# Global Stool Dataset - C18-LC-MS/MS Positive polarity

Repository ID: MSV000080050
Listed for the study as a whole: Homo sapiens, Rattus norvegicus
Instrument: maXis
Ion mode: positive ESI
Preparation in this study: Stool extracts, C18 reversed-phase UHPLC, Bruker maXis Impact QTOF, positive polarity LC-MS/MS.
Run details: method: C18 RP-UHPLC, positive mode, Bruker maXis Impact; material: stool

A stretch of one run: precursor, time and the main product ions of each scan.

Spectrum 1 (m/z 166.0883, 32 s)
> 25 %	103.056, 120.082
5–25 %	91.055, 102.047, 104.058, 118.065, 121.084
≤ 5 %	93.070, 119.073

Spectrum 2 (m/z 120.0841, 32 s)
> 25 %	103.054
5–25 %	91.054, 102.046, 104.056, 118.065, 120.080
≤ 5 %	105.057, 117.056

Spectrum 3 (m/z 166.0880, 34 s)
> 25 %	103.055, 120.082
5–25 %	91.055, 104.058, 121.084
≤ 5 %	93.070, 102.047, 118.065, 119.073

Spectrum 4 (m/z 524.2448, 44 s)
> 25 %	164.109, 194.114, 196.133, 212.128, 221.056, 230.138, 248.147, 293.149, 321.145, 440.204, 441.210, 452.204, 470.213
5–25 %	127.038, 195.113, 246.100, 286.145, 291.135, 333.147, 357.128, 369.167, 471.214

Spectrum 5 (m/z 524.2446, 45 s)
> 25 %	164.105, 212.128, 230.137, 243.135, 248.148, 293.148, 323.159, 440.201, 441.196, 470.213
5–25 %	129.101, 130.089, 176.105, 180.067, 196.132, 204.026, 221.062, 257.156, 278.192, 307.200, 321.146, 351.160

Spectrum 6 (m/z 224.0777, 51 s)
> 25 %	107.060, 108.068, 120.080, 121.029, 135.029, 153.040, 161.045, 161.105, 165.054, 178.072, 185.082, 186.089
5–25 %	91.054, 103.053, 118.065, 119.072, 121.083, 122.027, 130.063, 158.094, 160.108, 176.058

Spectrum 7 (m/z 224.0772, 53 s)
> 25 %	103.054, 107.060, 108.069, 120.081, 135.028, 153.041, 161.106, 165.053, 178.073, 185.080, 186.089, 187.092
5–25 %	105.072, 121.029, 121.085, 130.063, 135.057, 136.017, 158.096, 161.047, 169.065, 204.082

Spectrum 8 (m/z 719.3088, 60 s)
> 25 %	138.055, 168.067, 173.093, 186.077, 244.120, 262.131, 284.124, 301.140, 302.134, 391.181, 534.238, 719.307
5–25 %	174.091, 239.106, 263.124, 310.132, 329.132, 409.160, 410.202, 445.190, 446.197, 717.355

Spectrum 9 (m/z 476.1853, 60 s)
> 25 %	138.054, 168.064, 186.075, 188.071, 258.102, 284.115, 302.126, 327.118, 328.127, 345.129
5–25 %	129.104, 144.067, 146.061, 147.070, 148.059, 148.110, 159.097, 201.127, 257.107, 259.117, 301.141, 311.131

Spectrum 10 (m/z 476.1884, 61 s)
> 25 %	138.054, 148.058, 188.069, 284.117, 327.118, 345.129, 346.136
5–25 %	126.054, 139.055, 144.065, 151.062, 168.064, 172.058, 186.076, 196.079, 225.112, 248.113, 273.107, 301.138, 328.129, 329.133, 347.152

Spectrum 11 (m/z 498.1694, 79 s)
> 25 %	323.123, 369.125, 498.166
5–25 %	112.040, 116.065, 130.052, 136.075, 141.052, 144.074, 159.092, 176.041, 217.099, 222.111, 239.095, 251.136, 270.093, 277.155, 279.096, 298.089, 301.131, 310.109, 351.116

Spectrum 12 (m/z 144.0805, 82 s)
> 25 %	115.055, 116.057, 117.061, 118.064, 142.065, 144.079
5–25 %	45.047, 57.893, 101.038, 102.048, 103.055, 107.068, 114.960, 116.972, 126.051, 127.051, 128.046, 128.088, 129.059, 129.925, 134.059, 141.054

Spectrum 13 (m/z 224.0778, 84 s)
> 25 %	134.096, 135.029, 136.074, 178.073
5–25 %	106.067, 107.049, 118.064, 119.049, 123.025, 127.055, 132.052, 133.082, 144.100, 150.053, 152.045, 152.070, 158.064, 161.109, 165.054, 179.003, 183.110, 195.086

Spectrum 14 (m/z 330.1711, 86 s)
> 25 %	152.055, 180.047, 197.051, 198.057
5–25 %	130.063, 134.103, 136.076, 146.062, 147.067, 149.060, 155.083, 157.072, 176.121, 183.076, 185.115, 195.054, 226.097, 242.131, 256.096, 274.104, 282.178, 316.114

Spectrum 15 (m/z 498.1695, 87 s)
> 25 %	136.075, 298.085, 323.122, 369.131, 370.116, 496.226, 498.169
5–25 %	111.931, 138.060, 154.118, 165.052, 175.032, 187.105, 203.110, 207.109, 215.080, 230.142, 249.170, 299.110, 354.143, 368.132, 383.715

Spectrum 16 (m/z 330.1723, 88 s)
> 25 %	152.051, 180.046, 197.051, 198.054, 314.155
5–25 %	136.057, 147.064, 150.092, 156.028, 167.016, 174.093, 175.084, 176.075, 181.050, 199.057, 201.115, 208.078, 220.028, 220.078, 256.095, 282.181, 328.183

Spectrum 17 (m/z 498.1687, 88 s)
> 25 %	323.120, 369.127, 498.168
5–25 %	99.042, 116.073, 144.076, 149.059, 159.072, 162.054, 174.121, 190.047, 200.034, 204.038, 211.122, 225.125, 298.090, 315.111, 339.089, 349.182, 351.113, 370.130, 398.098

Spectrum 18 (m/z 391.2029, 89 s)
> 25 %	116.072, 144.061, 164.105, 185.060, 187.070, 212.128, 216.120, 229.152, 230.140, 248.142, 251.138, 256.053, 268.131, 307.164, 355.189
5–25 %	110.069, 120.084, 179.034, 179.068, 190.047, 240.122, 309.157

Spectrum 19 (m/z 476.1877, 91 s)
> 25 %	138.055, 144.067, 327.122, 345.131
5–25 %	101.072, 126.054, 132.043, 139.056, 148.060, 154.049, 168.064, 186.078, 217.025, 230.100, 231.086, 258.103, 259.121, 301.138, 302.123, 328.120, 346.133, 347.141

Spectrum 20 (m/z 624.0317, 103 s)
> 25 %	622.030
5–25 %	413.978, 477.989, 540.006, 558.014
≤ 5 %	393.968, 475.993

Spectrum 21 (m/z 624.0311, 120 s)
> 25 %	622.029
5–25 %	477.989, 540.005
≤ 5 %	331.952, 393.971, 475.993, 558.014, 624.035

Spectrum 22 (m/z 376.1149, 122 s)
> 25 %	120.078, 144.057, 151.029, 179.027, 196.051, 198.050, 208.050, 226.063, 238.063, 292.075, 340.098, 358.102
5–25 %	109.025, 156.084, 163.031, 178.040, 197.037, 278.050, 294.075, 304.077, 321.135, 360.103

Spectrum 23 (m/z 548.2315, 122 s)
> 25 %	166.085, 244.096, 264.116, 292.119, 310.129
5–25 %	143.035, 184.112, 214.064, 228.098, 239.141, 245.100, 260.083, 269.091, 293.121, 294.116, 309.096, 370.667, 405.174, 423.145, 460.126, 483.736, 530.218

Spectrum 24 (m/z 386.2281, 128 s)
> 25 %	110.072, 151.032, 156.076, 214.061, 340.218, 386.229
5–25 %	127.036, 142.085, 153.026, 166.057, 175.119, 181.025, 193.106, 195.092, 196.052, 211.143, 228.092, 229.091, 244.066, 255.084, 259.148, 327.158

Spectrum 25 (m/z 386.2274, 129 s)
> 25 %	110.071, 129.099, 156.077, 226.106, 230.067, 340.220, 386.226
5–25 %	151.034, 153.028, 167.078, 168.068, 173.071, 195.135, 211.030, 216.066, 224.092, 227.101, 253.075, 261.055, 299.158, 341.225, 342.236

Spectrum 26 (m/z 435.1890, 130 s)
> 25 %	143.036, 153.021, 161.049, 171.032, 179.061, 189.042, 207.052, 225.063, 229.110, 247.121, 257.106, 275.115, 293.126, 303.111, 321.122
5–25 %	139.040, 147.046, 197.070, 198.050, 211.066, 235.045, 294.130

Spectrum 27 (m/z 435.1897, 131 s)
> 25 %	143.038, 161.048, 171.031, 189.044, 207.052, 225.063, 235.050, 257.103, 275.114, 293.125, 321.121, 339.130
5–25 %	125.027, 153.021, 172.038, 179.057, 217.034, 247.119, 255.076, 260.088, 288.141, 303.106

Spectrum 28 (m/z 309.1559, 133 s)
> 25 %	127.041, 129.025, 130.089, 135.005, 139.038, 151.038, 173.054, 179.074, 181.050, 187.035, 188.048, 191.098, 208.027, 225.076, 231.066, 260.067, 275.091, 276.093
5–25 %	131.050, 132.041, 172.072, 177.061

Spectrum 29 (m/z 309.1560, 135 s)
> 25 %	129.026, 139.039, 151.038, 181.048, 202.065, 225.075, 231.063, 260.065, 275.089
5–25 %	123.035, 129.066, 134.093, 135.003, 144.042, 146.036, 146.057, 159.091, 173.050, 180.071, 221.127, 271.090, 280.123

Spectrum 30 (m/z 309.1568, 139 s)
> 25 %	129.026, 173.053, 181.049, 225.075, 231.065, 275.092
5–25 %	140.035, 146.039, 148.066, 151.039, 153.049, 162.048, 166.059, 169.052, 182.051, 188.044, 226.080, 232.068, 242.059, 245.063, 260.070, 276.094

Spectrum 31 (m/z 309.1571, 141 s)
> 25 %	129.026, 151.040, 181.049, 225.075, 231.065, 260.067, 275.091
5–25 %	104.107, 116.070, 146.038, 153.054, 162.053, 173.051, 188.046, 198.061, 203.093, 226.078, 232.071, 263.069, 271.097, 276.094, 280.123

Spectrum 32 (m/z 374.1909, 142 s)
> 25 %	120.080, 151.031, 196.056, 208.051, 238.063, 292.075, 340.095, 358.105
5–25 %	127.040, 129.102, 144.081, 156.105, 169.127, 170.064, 171.071, 179.023, 180.096, 185.090, 226.064, 260.135, 340.174, 359.106

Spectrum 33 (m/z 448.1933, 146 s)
> 25 %	259.119, 284.113, 302.122, 406.168, 448.195
5–25 %	116.072, 123.044, 130.086, 151.038, 168.090, 173.128, 185.083, 195.065, 237.124, 251.142, 260.116, 277.125, 301.141, 303.126, 308.207, 335.039, 339.177

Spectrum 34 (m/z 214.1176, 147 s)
> 25 %	168.080, 169.087
5–25 %	94.070, 98.936, 107.940, 117.064, 122.101, 122.856, 128.061, 129.113, 135.018, 137.109, 144.057, 151.031, 165.059, 170.090, 171.090, 172.076, 186.996, 189.100, 194.978, 198.092

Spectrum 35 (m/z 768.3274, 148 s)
> 25 %	292.118, 310.128, 311.132
5–25 %	127.035, 127.071, 143.067, 152.049, 161.936, 166.087, 221.102, 246.113, 248.110, 293.122, 325.244, 330.094, 372.187, 445.194, 485.232, 530.220, 574.251, 702.186, 751.317

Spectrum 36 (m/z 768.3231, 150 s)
> 25 %	310.128
5–25 %	127.037, 143.069, 144.068, 166.087, 187.072, 205.095, 222.051, 223.145, 264.122, 282.131, 291.134, 292.117, 293.115, 303.092, 311.129, 312.135, 328.140, 396.157, 410.258, 499.265, 531.222

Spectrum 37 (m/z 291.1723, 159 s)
> 25 %	110.070, 128.064, 130.066, 130.122, 132.083, 136.076, 141.068, 146.061, 146.089, 163.038, 229.099
5–25 %	156.081, 164.083, 174.107, 192.111, 195.108, 202.092, 202.123, 205.105, 247.145, 257.125, 271.101

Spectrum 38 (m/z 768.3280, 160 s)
> 25 %	292.117, 310.127
5–25 %	97.028, 127.038, 128.070, 132.081, 143.070, 144.071, 166.086, 178.085, 203.090, 244.094, 264.123, 274.110, 275.104, 282.135, 293.121, 301.083, 311.130, 312.136, 472.179, 530.228

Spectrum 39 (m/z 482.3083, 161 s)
> 25 %	139.040, 239.149, 251.150, 268.180, 385.255, 482.308
5–25 %	113.069, 116.072, 124.088, 129.103, 136.078, 180.074, 201.121, 204.089, 223.151, 239.190, 254.174, 274.132, 283.119, 295.090, 325.215, 339.248

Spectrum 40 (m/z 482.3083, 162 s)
> 25 %	239.149, 251.149, 268.179, 482.306
5–25 %	116.071, 127.038, 127.084, 137.066, 156.077, 166.100, 171.115, 181.134, 188.071, 213.116, 216.100, 226.152, 269.176, 287.176, 321.177, 322.224, 350.215, 385.250

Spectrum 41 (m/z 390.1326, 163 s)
> 25 %	116.072, 120.044, 120.081, 136.076, 144.104, 164.039, 175.120, 182.066, 191.116, 195.072, 206.042, 217.115, 244.120, 250.144, 253.147, 255.145, 256.122, 265.122, 279.096, 280.103, 327.103, 329.137

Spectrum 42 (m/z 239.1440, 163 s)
> 25 %	134.096
5–25 %	94.066, 106.065, 114.058, 116.070, 121.083, 127.087, 132.080, 135.049, 136.074, 136.110, 139.120, 144.080, 146.061, 157.105, 158.100, 158.119, 175.128, 180.103, 192.096, 197.129, 222.127

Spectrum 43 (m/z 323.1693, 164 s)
> 25 %	161.024, 193.048
5–25 %	105.033, 133.027, 134.031, 145.027, 147.043, 147.096, 161.078, 162.056, 164.107, 165.101, 175.114, 177.054, 186.914, 187.101, 192.066, 239.152, 242.084, 246.117, 251.143, 282.021

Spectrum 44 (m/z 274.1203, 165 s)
> 25 %	200.048, 202.043
5–25 %	102.047, 118.066, 123.045, 128.048, 137.016, 139.028, 144.083, 146.060, 147.047, 147.065, 148.048, 155.026, 164.068, 165.012, 165.082, 167.009, 182.098, 185.024, 201.048, 226.092

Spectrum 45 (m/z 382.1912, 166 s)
> 25 %	110.071, 136.076, 156.076, 199.107, 227.102
5–25 %	112.086, 116.074, 117.064, 120.081, 127.047, 165.102, 173.093, 173.128, 200.107, 216.106, 221.126, 244.170, 255.118, 255.147, 287.149, 298.175, 341.214

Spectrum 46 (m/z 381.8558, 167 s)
> 25 %	110.070, 120.080, 156.076, 173.128
5–25 %	112.085, 115.086, 117.065, 136.076, 150.065, 152.070, 165.048, 172.074, 192.108, 195.108, 198.089, 199.106, 216.104, 221.132, 227.104, 232.114, 237.133, 255.144

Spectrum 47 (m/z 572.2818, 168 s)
> 25 %	109.025, 110.072, 130.082, 136.073, 145.063, 156.076, 175.123, 198.096, 199.106, 201.099, 255.146, 256.133, 263.150, 264.120, 289.110, 313.184, 324.137, 337.065, 342.136, 361.188, 563.268, 564.262

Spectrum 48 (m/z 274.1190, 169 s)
> 25 %	200.046, 202.043
5–25 %	100.076, 110.069, 128.054, 130.065, 137.013, 139.014, 139.030, 140.029, 146.062, 147.044, 148.052, 148.075, 164.069, 165.012, 165.077, 167.010, 183.027, 201.049, 228.042, 244.106

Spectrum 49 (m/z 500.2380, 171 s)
> 25 %	116.070, 241.082, 309.145, 326.170
5–25 %	126.055, 129.103, 136.078, 139.038, 152.066, 173.096, 178.090, 192.063, 196.061, 206.043, 213.121, 239.133, 242.074, 259.090, 279.137, 302.118, 309.099, 310.150

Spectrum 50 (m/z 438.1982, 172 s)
> 25 %	110.071, 138.069, 166.061, 261.132
5–25 %	116.072, 120.081, 140.034, 153.063, 167.066, 173.127, 175.116, 182.057, 186.047, 193.040, 194.118, 205.141, 210.050, 223.155, 299.126, 300.128, 376.197, 436.246

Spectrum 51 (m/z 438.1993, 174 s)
> 25 %	110.071, 166.061, 261.136
5–25 %	116.072, 120.080, 129.101, 138.065, 165.073, 167.062, 178.133, 182.056, 186.053, 193.053, 210.052, 223.158, 233.138, 244.131, 251.147, 265.170, 279.145, 376.192, 436.178

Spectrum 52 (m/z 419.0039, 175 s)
> 25 %	127.039, 136.076, 152.988, 158.997, 182.998, 201.006, 219.018, 221.018, 236.985, 238.986, 240.981, 290.992, 303.085, 419.007
5–25 %	110.072, 129.101, 175.118, 207.014, 226.111, 233.031, 283.105, 326.977

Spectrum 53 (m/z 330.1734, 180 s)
> 25 %	240.105, 241.106
5–25 %	103.055, 120.080, 121.065, 136.076, 137.078, 139.022, 147.027, 147.068, 149.084, 163.022, 177.033, 179.015, 181.052, 185.165, 194.061, 212.958, 215.139, 222.096, 231.167, 312.161

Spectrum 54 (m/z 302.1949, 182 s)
> 25 %	144.101, 144.138, 155.017, 159.011, 177.021, 192.993, 217.021, 223.027
5–25 %	98.095, 105.068, 116.070, 123.043, 138.057, 147.077, 151.038, 159.091, 178.024, 189.072, 195.031, 195.091, 205.013, 217.134

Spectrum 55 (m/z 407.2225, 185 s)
> 25 %	116.068, 120.081, 130.087, 136.075, 144.067, 144.101, 175.119, 187.072, 227.128, 250.118, 252.089, 255.147, 272.173, 273.177, 323.196, 405.198, 407.220
5–25 %	110.075, 129.102, 146.059, 188.069, 206.083

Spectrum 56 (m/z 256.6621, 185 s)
> 25 %	114.090, 132.057, 165.070, 167.026, 184.052, 239.148
5–25 %	112.087, 116.070, 131.048, 131.072, 134.059, 149.080, 152.062, 157.107, 164.075, 167.086, 180.102, 182.061, 185.060, 185.102, 211.155, 243.082

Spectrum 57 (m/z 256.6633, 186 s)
> 25 %	132.057, 148.075, 167.024, 184.051
5–25 %	103.055, 110.070, 114.093, 116.071, 130.065, 131.049, 139.036, 139.062, 147.065, 150.085, 167.086, 169.030, 169.134, 185.057, 185.102, 211.154, 216.079, 239.153

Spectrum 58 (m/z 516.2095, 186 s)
> 25 %	243.088, 244.094, 377.146, 378.152, 379.157
5–25 %	116.069, 138.055, 139.063, 140.069, 171.111, 209.133, 215.139, 307.155, 361.129, 362.130, 380.138, 394.149, 395.154, 428.182, 430.190, 514.195, 516.206

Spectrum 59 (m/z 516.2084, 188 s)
> 25 %	243.087, 377.144, 378.152, 379.156
5–25 %	138.055, 139.059, 140.070, 186.125, 199.178, 244.092, 245.097, 257.104, 290.126, 362.136, 380.154, 428.182, 430.191, 499.178, 516.205
≤ 5 %	307.151, 361.125, 514.198

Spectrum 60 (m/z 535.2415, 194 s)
> 25 %	116.071, 120.079, 129.103, 342.108, 416.210, 473.145
5–25 %	128.070, 130.084, 173.126, 195.076, 201.123, 204.132, 205.097, 215.101, 215.139, 226.082, 270.130, 310.139, 357.153, 373.131, 474.149, 535.237

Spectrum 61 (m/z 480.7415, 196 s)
> 25 %	110.071, 129.102, 159.089, 187.084, 215.139, 230.127, 258.122
5–25 %	120.081, 132.081, 156.075, 157.059, 158.104, 170.061, 181.097, 216.101, 216.140, 228.132, 229.120, 261.104, 274.104, 315.168, 471.216

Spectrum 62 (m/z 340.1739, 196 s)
> 25 %	105.071, 133.064, 136.078, 151.030, 176.052, 182.061, 183.115, 198.048, 208.069, 222.057, 224.023, 249.070, 265.084, 321.125, 322.130
5–25 %	110.071, 120.078, 127.038, 177.049, 179.069, 221.072, 263.092

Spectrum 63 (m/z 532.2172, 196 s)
> 25 %	473.143
5–25 %	110.072, 129.100, 130.050, 130.083, 173.132, 187.107, 204.133, 215.103, 230.110, 231.064, 237.083, 275.092, 297.107, 298.138, 300.134, 342.108, 343.110, 357.135, 427.136, 474.145, 532.211
